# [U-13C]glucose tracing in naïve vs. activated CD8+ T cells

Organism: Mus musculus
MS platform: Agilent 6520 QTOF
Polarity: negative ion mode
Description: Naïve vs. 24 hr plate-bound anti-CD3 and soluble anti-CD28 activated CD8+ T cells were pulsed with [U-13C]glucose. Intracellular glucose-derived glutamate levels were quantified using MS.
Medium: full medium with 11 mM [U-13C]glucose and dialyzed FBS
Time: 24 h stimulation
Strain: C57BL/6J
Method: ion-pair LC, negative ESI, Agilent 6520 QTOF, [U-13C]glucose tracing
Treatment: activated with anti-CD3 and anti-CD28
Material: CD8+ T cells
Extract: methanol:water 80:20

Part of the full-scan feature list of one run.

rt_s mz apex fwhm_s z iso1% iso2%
220 103.003 1.9e3 6 - - -
220 115.921 1.7e3 21 - - -
220 203.051 1.5e3 8 - - -
220 300.055 1.3e3 8 - - -
220 98.939 1.2e3 12 - - -
221 299.020 3.1e3 1 - - -
221 187.043 2.3e3 4 - - -
221 253.000 2.2e3 6 - - -
221 413.022 2.1e3 41 1 27 -
221 303.009 2.0e3 10 - - -
221 433.022 1.9e3 10 - - -
221 134.894 1.8e3 17 - - -
221 477.029 1.7e3 22 - - -
221 220.999 1.6e3 5 - - -
221 493.026 1.5e3 3 - - -
221 159.033 1.3e3 1 - - -
221 269.006 2.3e3 5 - - -
221 437.021 2.2e3 42 - - -
221 132.923 2.0e3 20 - - -
221 219.002 1.9e3 2 - - -
221 315.001 1.7e3 4 - - -
221 279.003 1.5e3 4 - - -
221 255.014 1.8e3 4 - - -
221 427.024 1.8e3 16 1 26 -
221 313.014 1.6e3 3 - - -
221 213.001 1.4e3 2 - - -
221 533.031 1.3e3 5 - - -
221 521.029 1.3e3 9 - - -
221 555.032 1.2e3 11 - - -
221 173.021 1.2e3 2 - - -
221 267.012 4.2e3 30 - - -
221 285.005 4.0e3 8 - - -
221 331.016 2.6e3 13 - - -
221 419.022 2.0e3 25 - - -
221 531.013 2.0e3 20 - - -
221 395.020 1.9e3 9 1 21 -
221 411.018 1.7e3 13 - - -
221 451.025 1.7e3 9 - - -
221 443.021 1.7e3 17 - - -
221 471.023 1.6e3 14 - - -
